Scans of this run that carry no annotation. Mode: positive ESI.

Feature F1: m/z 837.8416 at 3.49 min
Ion m/z | 143.0587 | 187.1426 | 215.1352 | 216.1248 | 217.1385 | 272.1737 | 277.1159 | 328.2239 | 343.2075 | 344.2088 | 427.2938 | 428.2907 | 794.6119 | 837.8381
norm. int. | 0.092 | 0.371 | 0.216 | 0.094 | 0.136 | 0.136 | 0.152 | 0.353 | 1.000 | 0.218 | 0.233 | 0.097 | 0.140 | 0.453

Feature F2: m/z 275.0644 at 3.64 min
Ion m/z | 172.0734 | 187.1171 | 191.1767 | 206.0264 | 215.1089 | 273.1884 | 275.0651
norm. int. | 0.008 | 0.008 | 0.012 | 0.011 | 0.011 | 0.013 | 1.000

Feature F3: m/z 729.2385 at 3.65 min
Ion m/z | 269.0476 | 275.0629 | 287.0581 | 305.0695 | 323.0825 | 499.1433 | 500.1454 | 501.1430 | 517.1536 | 518.1578 | 519.1594
norm. int. | 0.040 | 0.036 | 0.042 | 0.024 | 0.047 | 0.263 | 0.094 | 0.028 | 1.000 | 0.292 | 0.055

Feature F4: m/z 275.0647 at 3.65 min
Ion m/z | 127.0364 | 255.8887 | 256.2635 | 275.0648
norm. int. | 0.023 | 0.032 | 0.016 | 1.000

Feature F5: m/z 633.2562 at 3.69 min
Ion m/z | 217.0985 | 268.0175 | 298.1415 | 299.1357 | 300.1437 | 327.1319 | 350.1537 | 386.9686 | 410.8867 | 427.1465 | 429.1592 | 488.2248 | 516.2539 | 633.2536
norm. int. | 0.091 | 0.085 | 0.089 | 0.346 | 0.119 | 0.105 | 0.091 | 0.081 | 0.089 | 0.149 | 0.107 | 0.089 | 0.085 | 1.000

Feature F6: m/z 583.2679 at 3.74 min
Ion m/z | 239.1166 | 254.1035 | 275.0678 | 285.1147 | 297.1181 | 299.1401 | 347.8447 | 351.0705 | 406.2889 | 493.1788 | 510.2095 | 538.2376 | 543.1044 | 565.3328
norm. int. | 0.120 | 0.120 | 0.120 | 0.113 | 1.000 | 0.099 | 0.109 | 0.102 | 0.113 | 0.134 | 0.116 | 0.155 | 0.144 | 0.137

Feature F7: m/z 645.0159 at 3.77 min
Ion m/z | 138.0251 | 145.0457 | 255.1289 | 279.2331 | 287.1298 | 299.1367 | 367.1239 | 428.1598 | 458.7128 | 464.8242 | 480.2520 | 559.1267 | 604.0037 | 645.0134
norm. int. | 0.463 | 0.475 | 0.366 | 0.439 | 0.439 | 0.659 | 0.317 | 0.366 | 0.622 | 0.390 | 0.366 | 0.463 | 0.390 | 1.000

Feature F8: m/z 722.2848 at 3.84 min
Ion m/z | 120.0827 | 257.0636 | 288.1401 | 299.1383 | 315.1296 | 355.1000 | 418.1396 | 419.1532 | 435.4611 | 436.1411 | 480.4616 | 492.8542 | 704.2838 | 705.3054
norm. int. | 0.109 | 0.112 | 0.188 | 1.000 | 0.122 | 0.119 | 0.844 | 0.175 | 0.116 | 0.103 | 0.131 | 0.109 | 0.331 | 0.153

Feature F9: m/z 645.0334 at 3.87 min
Ion m/z | 118.9860 | 211.2021 | 233.1542 | 302.8568 | 368.9567 | 381.0405 | 381.1246 | 386.1912 | 388.9666 | 412.3573 | 420.7992 | 468.7681 | 525.1323 | 645.0297
norm. int. | 0.430 | 0.354 | 0.443 | 0.304 | 0.456 | 0.329 | 0.367 | 0.354 | 0.329 | 0.304 | 0.291 | 0.342 | 0.367 | 1.000

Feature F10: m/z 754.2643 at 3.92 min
Ion m/z | 83.0213 | 116.9948 | 211.0933 | 286.1271 | 299.1382 | 300.1393 | 330.0975 | 438.1071 | 450.1143 | 468.1228 | 584.2625 | 585.2705 | 689.3087 | 736.2485
norm. int. | 0.103 | 0.083 | 0.135 | 0.466 | 1.000 | 0.169 | 0.093 | 0.132 | 0.532 | 0.186 | 0.792 | 0.569 | 0.091 | 0.174

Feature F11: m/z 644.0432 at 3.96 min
Ion m/z | 178.9666 | 248.9607 | 332.8405 | 361.0987 | 370.8460 | 432.7756 | 478.9008 | 499.0754 | 551.9268 | 571.9797 | 573.0508 | 604.8600 | 629.2171 | 642.3256
norm. int. | 0.703 | 0.675 | 0.595 | 0.730 | 0.621 | 0.730 | 0.730 | 0.919 | 0.703 | 0.865 | 0.892 | 0.703 | 1.000 | 0.621

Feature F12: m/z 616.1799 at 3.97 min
Ion m/z | 89.0008 | 167.9389 | 186.0131 | 224.9829 | 227.9324 | 253.1362 | 274.9287 | 333.9306 | 357.1258 | 393.9673 | 455.9893 | 539.9914 | 558.1473 | 616.1776
norm. int. | 0.340 | 0.358 | 0.340 | 0.340 | 0.406 | 0.321 | 0.490 | 0.340 | 0.387 | 1.000 | 0.349 | 0.500 | 0.330 | 0.887

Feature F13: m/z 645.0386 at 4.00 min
Ion m/z | 242.8510 | 261.1072 | 293.1023 | 299.1365 | 341.1013 | 382.8511 | 392.1485 | 412.7755 | 439.9772 | 454.2560 | 483.5312 | 504.8831 | 583.0389 | 634.8406
norm. int. | 0.420 | 0.460 | 0.580 | 0.480 | 0.460 | 0.600 | 0.560 | 0.920 | 0.540 | 0.580 | 0.560 | 1.000 | 0.680 | 0.680

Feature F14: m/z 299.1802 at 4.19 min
Ion m/z | 108.0519 | 181.1538 | 227.1783 | 232.8431 | 255.1371 | 268.1892 | 292.9131 | 299.1811
norm. int. | 0.094 | 0.070 | 0.112 | 0.094 | 0.078 | 0.117 | 0.073 | 1.000

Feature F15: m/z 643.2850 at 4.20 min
Ion m/z | 155.0105 | 186.9917 | 214.0109 | 247.1636 | 299.1345 | 410.8452 | 445.2249 | 461.2055 | 463.2301 | 480.8369 | 502.9810 | 546.1722 | 641.2698 | 643.2830
norm. int. | 0.092 | 0.097 | 0.102 | 0.127 | 0.089 | 0.111 | 0.086 | 0.105 | 0.270 | 0.092 | 0.092 | 0.100 | 0.092 | 1.000

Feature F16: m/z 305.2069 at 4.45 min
Ion m/z | 213.0075 | 245.2282 | 257.1243 | 298.8873 | 305.2086
norm. int. | 0.085 | 0.075 | 0.087 | 0.113 | 1.000

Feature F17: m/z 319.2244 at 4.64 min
Ion m/z | 80.9513 | 135.0036 | 160.9801 | 187.0556 | 256.0923 | 317.2101 | 319.2246
norm. int. | 0.104 | 0.080 | 0.080 | 0.080 | 0.089 | 0.184 | 1.000

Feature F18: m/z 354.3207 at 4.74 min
Ion m/z | 77.0085 | 80.9449 | 118.0737 | 129.0701 | 133.0958 | 148.0837 | 195.1441 | 295.1680 | 304.0763 | 331.3000 | 332.2628 | 349.3044 | 352.2473 | 354.3169
norm. int. | 0.203 | 0.100 | 0.106 | 0.106 | 0.094 | 0.141 | 0.119 | 0.097 | 0.106 | 1.000 | 0.100 | 0.116 | 0.094 | 0.328

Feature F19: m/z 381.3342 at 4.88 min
Ion m/z | 127.0360 | 193.1220 | 239.1036 | 304.0704 | 321.2377 | 323.2570 | 333.2892 | 343.1382 | 343.2151 | 363.2169 | 379.2809
norm. int. | 0.492 | 0.344 | 0.393 | 0.590 | 0.688 | 0.295 | 0.410 | 0.410 | 0.475 | 0.475 | 1.000

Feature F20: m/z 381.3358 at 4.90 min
Ion m/z | 83.0847 | 120.0812 | 135.1157 | 144.9886 | 145.0136 | 147.1098 | 170.1095 | 203.1434 | 210.9020 | 343.2377 | 345.2209 | 364.3245 | 379.2310 | 381.3319
norm. int. | 0.087 | 0.084 | 0.081 | 0.084 | 0.115 | 0.104 | 0.132 | 0.076 | 0.137 | 0.104 | 0.112 | 0.084 | 0.090 | 1.000

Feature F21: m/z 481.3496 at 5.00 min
Ion m/z | 80.9485 | 125.1308 | 200.9833 | 228.2228 | 291.2231 | 303.2260 | 319.2441 | 329.2541 | 347.1327 | 397.2019 | 445.3675 | 465.3711 | 479.3552 | 481.3509
norm. int. | 0.095 | 0.081 | 0.081 | 0.084 | 0.077 | 0.093 | 0.086 | 0.097 | 0.077 | 0.088 | 0.086 | 0.084 | 0.216 | 1.000

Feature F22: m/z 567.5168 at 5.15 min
Ion m/z | 123.0427 | 127.0381 | 252.9952 | 269.0756 | 282.2834 | 299.3004 | 311.2904 | 329.3380 | 482.2520 | 531.4370 | 547.3544 | 557.3422 | 565.5495 | 567.5144
norm. int. | 0.065 | 0.061 | 0.075 | 0.072 | 0.155 | 0.099 | 0.075 | 0.070 | 0.099 | 0.162 | 0.075 | 0.068 | 0.123 | 1.000

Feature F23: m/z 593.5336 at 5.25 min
Ion m/z | 245.2289 | 305.2787 | 323.2302 | 461.3556 | 511.4435 | 533.3222 | 560.4940 | 575.5211 | 576.5237 | 578.5973 | 590.5658 | 591.3131 | 591.4145 | 593.5325
norm. int. | 0.037 | 0.036 | 0.041 | 0.038 | 0.037 | 0.047 | 0.041 | 0.161 | 0.145 | 0.037 | 0.045 | 0.043 | 0.070 | 1.000

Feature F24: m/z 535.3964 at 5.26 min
Ion m/z | 105.0700 | 133.0992 | 155.1458 | 219.1323 | 311.2205 | 339.2508 | 340.2507 | 342.2436 | 371.2542 | 371.2922 | 373.2736 | 389.3434 | 533.3743 | 535.3965
norm. int. | 0.062 | 0.054 | 0.053 | 0.116 | 0.061 | 0.750 | 0.264 | 0.061 | 0.073 | 0.073 | 0.072 | 0.056 | 0.225 | 1.000

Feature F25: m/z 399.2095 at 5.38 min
Ion m/z | 203.1388 | 237.1003 | 245.0579 | 327.2184 | 351.3164 | 357.1930 | 363.1862 | 379.3157 | 380.3192 | 397.3413 | 399.2108
norm. int. | 0.092 | 0.057 | 0.104 | 0.051 | 0.048 | 0.062 | 0.092 | 0.295 | 0.060 | 0.262 | 1.000

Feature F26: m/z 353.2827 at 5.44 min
Ion m/z | 75.0273 | 95.0175 | 101.0312 | 147.0859 | 173.0117 | 181.1585 | 181.1946 | 248.8531 | 267.0880 | 295.2861 | 297.2650 | 313.2905 | 331.3047 | 332.2954
norm. int. | 0.109 | 0.132 | 0.103 | 0.209 | 0.113 | 0.103 | 0.109 | 0.129 | 0.103 | 0.103 | 0.100 | 0.315 | 1.000 | 0.103

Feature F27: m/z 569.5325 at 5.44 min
Ion m/z | 117.0718 | 284.2897 | 307.1161 | 311.3141 | 313.2907 | 525.3159 | 525.3539 | 533.3160 | 535.3364 | 551.5264 | 566.5715 | 567.4005 | 567.5222 | 569.5331
norm. int. | 0.016 | 0.019 | 0.016 | 0.034 | 0.020 | 0.024 | 0.018 | 0.022 | 0.024 | 0.043 | 0.034 | 0.048 | 0.016 | 1.000

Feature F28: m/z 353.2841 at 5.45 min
Ion m/z | 77.0067 | 113.0777 | 114.0774 | 145.1037 | 159.1185 | 171.1385 | 193.0789 | 313.2893 | 313.3716 | 331.2982 | 331.3388 | 332.3072 | 349.3094 | 353.2867
norm. int. | 0.119 | 0.100 | 0.148 | 0.100 | 0.097 | 0.097 | 0.094 | 0.388 | 0.113 | 1.000 | 0.105 | 0.148 | 0.208 | 0.121

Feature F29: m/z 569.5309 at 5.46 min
Ion m/z | 139.0757 | 157.0792 | 282.2785 | 283.2799 | 310.3116 | 330.2509 | 405.1436 | 407.3149 | 511.3329 | 526.3110 | 537.3608 | 551.4523 | 566.5912 | 569.5291
norm. int. | 0.109 | 0.305 | 0.145 | 0.199 | 0.305 | 0.112 | 0.124 | 0.211 | 0.106 | 0.175 | 0.115 | 0.136 | 0.199 | 1.000

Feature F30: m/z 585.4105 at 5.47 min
Ion m/z | 188.0257 | 205.1556 | 209.0764 | 213.1836 | 253.2198 | 299.1376 | 311.3004 | 347.9919 | 361.2307 | 362.2326 | 553.4168 | 582.4005 | 583.3915 | 585.4086
norm. int. | 0.057 | 0.055 | 0.055 | 0.060 | 0.064 | 0.109 | 0.068 | 0.059 | 0.911 | 0.231 | 0.055 | 0.103 | 0.122 | 1.000

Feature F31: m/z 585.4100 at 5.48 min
Ion m/z | 140.0678 | 213.8342 | 225.0148 | 289.2509 | 299.1371 | 339.2472 | 361.2332 | 362.2328 | 383.1559 | 565.3947 | 582.3774 | 583.2667 | 583.3860 | 585.4092
norm. int. | 0.030 | 0.022 | 0.029 | 0.032 | 0.074 | 0.048 | 1.000 | 0.169 | 0.022 | 0.036 | 0.024 | 0.033 | 0.024 | 0.758

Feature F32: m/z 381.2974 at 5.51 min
Ion m/z | 95.0850 | 185.0104 | 188.9992 | 195.8127 | 211.0840 | 281.1396 | 337.1702 | 339.1849 | 341.1817 | 357.1913 | 358.1954 | 359.1974 | 361.1133 | 381.3012
norm. int. | 0.029 | 0.058 | 0.054 | 0.032 | 0.032 | 0.027 | 0.040 | 0.059 | 0.061 | 0.224 | 0.076 | 0.043 | 0.027 | 1.000

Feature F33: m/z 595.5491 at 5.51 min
Ion m/z | 161.1301 | 185.1164 | 263.2405 | 279.2208 | 391.1940 | 430.3098 | 435.3447 | 557.4519 | 561.4800 | 575.4483 | 575.4794 | 577.5322 | 593.4498 | 595.5457
norm. int. | 0.102 | 0.131 | 0.102 | 0.115 | 0.118 | 0.080 | 0.107 | 0.133 | 0.122 | 0.162 | 0.166 | 0.205 | 0.096 | 1.000

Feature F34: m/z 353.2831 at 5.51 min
Ion m/z | 77.0080 | 95.0155 | 125.0178 | 125.1341 | 127.0957 | 129.0728 | 131.0879 | 144.0987 | 173.1417 | 257.2239 | 313.2904 | 331.2992 | 332.3199 | 335.3307
norm. int. | 0.093 | 0.186 | 0.104 | 0.101 | 0.125 | 0.203 | 0.096 | 0.090 | 0.133 | 0.232 | 0.412 | 1.000 | 0.148 | 0.099

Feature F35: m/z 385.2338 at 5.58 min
Ion m/z | 83.0844 | 97.0602 | 171.1588 | 251.1338 | 293.1360 | 299.1185 | 327.2252 | 338.3338 | 338.3860 | 383.3195
norm. int. | 0.518 | 0.518 | 0.432 | 0.296 | 0.247 | 0.457 | 0.383 | 0.469 | 0.370 | 1.000

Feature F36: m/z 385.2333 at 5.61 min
Ion m/z | 135.0045 | 135.1154 | 168.1792 | 185.0447 | 238.1520 | 245.8530 | 255.1238 | 277.2537 | 287.1214 | 338.3416 | 383.2078 | 383.2415 | 383.3315 | 385.2314
norm. int. | 0.073 | 0.083 | 0.062 | 0.070 | 0.086 | 0.055 | 0.127 | 0.075 | 0.114 | 0.065 | 0.060 | 0.078 | 0.135 | 1.000

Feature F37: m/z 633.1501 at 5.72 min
Ion m/z | 224.0651 | 277.1352 | 282.0499 | 298.0878 | 355.0706 | 356.0796 | 357.0685 | 371.1006 | 372.1003 | 373.1013 | 447.1257 | 629.5563 | 631.4590 | 633.1508
norm. int. | 0.036 | 0.023 | 0.025 | 0.042 | 0.024 | 0.023 | 0.025 | 0.023 | 0.028 | 0.034 | 0.033 | 0.025 | 0.026 | 1.000

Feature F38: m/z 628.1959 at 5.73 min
Ion m/z | 223.0614 | 225.0403 | 281.0487 | 285.0052 | 297.0832 | 299.0576 | 300.0751 | 355.0714 | 356.0743 | 357.0592 | 371.1003 | 372.1013 | 373.1048 | 445.1280
norm. int. | 0.297 | 0.164 | 0.267 | 0.198 | 0.175 | 0.231 | 0.117 | 1.000 | 0.260 | 0.207 | 0.927 | 0.151 | 0.164 | 0.160

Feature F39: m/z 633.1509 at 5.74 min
Ion m/z | 223.0656 | 224.0615 | 225.0553 | 299.0765 | 301.0601 | 356.0702 | 357.0702 | 358.0676 | 371.0957 | 372.1079 | 373.0989 | 374.1000 | 447.1184 | 633.1498
norm. int. | 0.015 | 0.024 | 0.015 | 0.015 | 0.018 | 0.033 | 0.040 | 0.023 | 0.042 | 0.020 | 0.069 | 0.025 | 0.026 | 1.000

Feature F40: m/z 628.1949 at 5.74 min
Ion m/z | 223.0639 | 281.0541 | 285.0067 | 297.0818 | 299.0617 | 300.0652 | 355.0686 | 356.0717 | 357.0653 | 371.1014 | 372.0998 | 373.1004 | 429.0899 | 445.1229
norm. int. | 0.294 | 0.214 | 0.333 | 0.451 | 0.329 | 0.151 | 0.986 | 0.564 | 0.130 | 1.000 | 0.348 | 0.272 | 0.148 | 0.290

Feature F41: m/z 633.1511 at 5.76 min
Ion m/z | 161.0823 | 331.1013 | 332.1035 | 333.1087 | 343.1021 | 344.1050 | 357.0714 | 373.1061 | 630.2383 | 630.4850 | 630.5447 | 631.2310 | 631.4443 | 633.1500
norm. int. | 0.099 | 1.000 | 0.405 | 0.158 | 0.348 | 0.243 | 0.107 | 0.119 | 0.393 | 0.132 | 0.134 | 0.115 | 0.200 | 0.994

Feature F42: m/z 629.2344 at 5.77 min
Ion m/z | 283.1194 | 285.1272 | 299.1095 | 309.1263 | 331.1017 | 332.1062 | 343.0626 | 343.1036 | 355.0646 | 361.1933 | 372.1009 | 615.2583 | 627.4469 | 629.2358
norm. int. | 0.026 | 0.031 | 0.033 | 0.031 | 1.000 | 0.087 | 0.027 | 0.264 | 0.038 | 0.028 | 0.029 | 0.028 | 0.030 | 0.416

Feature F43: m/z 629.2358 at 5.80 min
Ion m/z | 149.0434 | 154.0011 | 199.1642 | 297.0822 | 314.0958 | 319.2201 | 331.0995 | 332.1057 | 343.0999 | 344.1008 | 372.1073 | 591.3979 | 627.3997 | 629.2347
norm. int. | 0.055 | 0.049 | 0.053 | 0.049 | 0.047 | 0.049 | 1.000 | 0.183 | 0.429 | 0.085 | 0.089 | 0.062 | 0.062 | 0.459

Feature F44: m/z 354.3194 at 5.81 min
Ion m/z | 77.0051 | 95.0141 | 97.0987 | 113.0771 | 127.0933 | 131.0829 | 147.0823 | 313.2913 | 314.2883 | 331.3053 | 332.3062 | 333.3109 | 349.3274 | 354.3178
norm. int. | 0.212 | 0.143 | 0.143 | 0.149 | 0.116 | 0.157 | 0.098 | 0.397 | 0.134 | 1.000 | 0.179 | 0.094 | 0.088 | 0.564

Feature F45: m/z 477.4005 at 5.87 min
Ion m/z | 152.1540 | 212.0349 | 221.1540 | 319.2659 | 331.3371 | 357.3111 | 404.7547 | 424.3713 | 443.3842 | 457.3280 | 457.3621 | 458.4361 | 475.3989 | 477.4014
norm. int. | 0.203 | 0.196 | 0.240 | 0.260 | 0.196 | 0.215 | 0.228 | 0.240 | 0.234 | 0.215 | 0.374 | 0.196 | 0.386 | 1.000

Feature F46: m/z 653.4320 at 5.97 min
Ion m/z | 155.1072 | 201.0108 | 210.1610 | 253.2408 | 281.2527 | 315.2558 | 353.1556 | 371.1702 | 371.9006 | 373.1937 | 391.1947 | 392.1919 | 393.1929 | 653.4271
norm. int. | 0.158 | 0.175 | 0.175 | 0.152 | 0.165 | 0.224 | 0.195 | 0.234 | 0.149 | 0.495 | 1.000 | 0.307 | 0.604 | 0.244

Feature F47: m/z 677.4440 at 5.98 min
Ion m/z | 283.0158 | 299.1423 | 325.2088 | 338.3399 | 339.1880 | 361.2321 | 363.2363 | 558.2958 | 560.4940 | 639.4510 | 641.2286 | 641.4703 | 642.4802 | 643.4963
norm. int. | 0.083 | 0.083 | 0.091 | 0.141 | 0.144 | 0.349 | 0.094 | 0.091 | 0.086 | 0.127 | 0.108 | 1.000 | 0.465 | 0.105

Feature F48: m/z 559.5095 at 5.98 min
Ion m/z | 272.7929 | 273.2057 | 273.9536 | 284.2129 | 285.2228 | 315.1949 | 369.8076 | 392.7926 | 445.3139 | 479.4427 | 518.2475 | 520.3141 | 557.4498 | 559.5173
norm. int. | 0.069 | 0.135 | 0.069 | 0.064 | 0.080 | 0.065 | 0.080 | 0.080 | 0.075 | 0.069 | 0.078 | 0.078 | 0.095 | 1.000

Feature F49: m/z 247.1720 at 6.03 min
Ion m/z | 124.0595 | 124.0866 | 124.1437 | 125.0899 | 148.0852 | 150.0280 | 165.1159 | 178.0863 | 189.1096 | 241.8798
norm. int. | 0.094 | 1.000 | 0.053 | 0.177 | 0.119 | 0.038 | 0.067 | 0.055 | 0.050 | 0.045

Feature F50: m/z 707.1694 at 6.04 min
Ion m/z | 117.0904 | 223.0593 | 299.0691 | 309.1238 | 342.0205 | 355.0712 | 356.0708 | 360.7627 | 371.0995 | 372.1071 | 373.1018 | 433.0200 | 674.4133 | 707.1691
norm. int. | 0.014 | 0.034 | 0.015 | 0.012 | 0.016 | 0.018 | 0.014 | 0.014 | 0.021 | 0.019 | 0.017 | 0.013 | 0.013 | 1.000

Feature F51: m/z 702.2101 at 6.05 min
Ion m/z | 223.0650 | 281.0480 | 299.0620 | 355.0697 | 356.0677 | 357.0631 | 359.0201 | 371.1021 | 372.0992 | 429.0835 | 431.0827 | 445.1211 | 446.1159 | 663.4508
norm. int. | 0.137 | 0.292 | 0.151 | 0.707 | 0.153 | 0.276 | 0.272 | 1.000 | 0.267 | 0.281 | 0.250 | 0.446 | 0.177 | 0.221

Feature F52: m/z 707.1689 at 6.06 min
Ion m/z | 223.0607 | 266.9950 | 287.0090 | 299.0757 | 355.0687 | 356.0690 | 357.0635 | 359.0262 | 371.1028 | 372.0957 | 373.0996 | 431.0859 | 447.1147 | 707.1686
norm. int. | 0.011 | 0.010 | 0.010 | 0.014 | 0.021 | 0.018 | 0.014 | 0.011 | 0.032 | 0.013 | 0.028 | 0.014 | 0.014 | 1.000

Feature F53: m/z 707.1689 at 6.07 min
Ion m/z | 224.0685 | 281.0499 | 299.0764 | 356.0749 | 357.0681 | 359.0263 | 372.0985 | 373.0958 | 429.0856 | 447.1245 | 448.1156 | 643.4555 | 676.4677 | 707.1708
norm. int. | 0.017 | 0.017 | 0.019 | 0.013 | 0.030 | 0.014 | 0.018 | 0.015 | 0.015 | 0.025 | 0.014 | 0.014 | 0.013 | 1.000

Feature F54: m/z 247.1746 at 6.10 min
Ion m/z | 80.9455 | 124.0854 | 125.0622 | 125.0900 | 135.9669 | 146.9598 | 148.0864 | 150.9556 | 158.9875 | 204.9335 | 206.1401 | 230.1340 | 231.1405 | 237.8847
norm. int. | 0.040 | 1.000 | 0.047 | 0.194 | 0.053 | 0.051 | 0.098 | 0.044 | 0.048 | 0.051 | 0.087 | 0.037 | 0.037 | 0.070

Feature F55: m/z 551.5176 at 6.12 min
Ion m/z | 107.9669 | 243.9405 | 294.1925 | 295.2899 | 299.0632 | 313.2850 | 317.9767 | 353.2664 | 501.4699 | 512.7775 | 547.5701 | 549.3809 | 549.4415 | 551.5137
norm. int. | 0.231 | 0.202 | 0.197 | 0.197 | 0.225 | 0.202 | 0.225 | 0.197 | 0.428 | 0.249 | 0.335 | 0.358 | 0.214 | 1.000

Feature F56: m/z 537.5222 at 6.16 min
Ion m/z | 281.2932 | 282.2775 | 283.2821 | 299.3040 | 300.3082 | 310.3052 | 499.3710
norm. int. | 0.301 | 1.000 | 0.190 | 0.507 | 0.126 | 0.022 | 0.028

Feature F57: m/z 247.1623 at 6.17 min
Ion m/z | 80.9483 | 124.0859 | 125.0926 | 145.9621 | 148.0853 | 164.9388 | 165.1138 | 184.9616 | 189.1099 | 206.1399 | 228.2294 | 230.1336 | 235.8935 | 240.8701
norm. int. | 0.225 | 1.000 | 0.081 | 0.036 | 0.066 | 0.043 | 0.036 | 0.023 | 0.046 | 0.037 | 0.029 | 0.036 | 0.025 | 0.043

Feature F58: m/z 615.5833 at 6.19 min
Ion m/z | 82.9434 | 116.8842 | 282.9925 | 308.8571 | 331.9656 | 337.1800 | 339.2455 | 344.8826 | 477.3794 | 506.8766 | 557.4017 | 559.5188 | 577.4172 | 615.5862
norm. int. | 0.127 | 0.141 | 0.137 | 0.155 | 0.148 | 0.158 | 0.110 | 0.117 | 0.117 | 0.113 | 0.113 | 0.131 | 0.182 | 1.000

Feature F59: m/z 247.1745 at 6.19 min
Ion m/z | 107.9735 | 123.9747 | 124.0858 | 125.0888 | 148.0867 | 155.9734 | 165.1127 | 181.9794 | 189.0954 | 206.1476
norm. int. | 0.042 | 0.051 | 1.000 | 0.198 | 0.042 | 0.026 | 0.077 | 0.030 | 0.032 | 0.086

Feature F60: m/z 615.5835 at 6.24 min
Ion m/z | 82.9434 | 181.0857 | 213.9632 | 250.9834 | 258.8202 | 320.7998 | 328.7506 | 337.1617 | 337.2426 | 371.3714 | 372.7464 | 432.7883 | 613.3455 | 615.5853
norm. int. | 0.141 | 0.089 | 0.092 | 0.104 | 0.092 | 0.092 | 0.087 | 0.097 | 0.126 | 0.097 | 0.097 | 0.092 | 0.102 | 1.000

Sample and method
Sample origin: Homo sapiens
Mass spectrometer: maXis
Project: DrugMetabolism
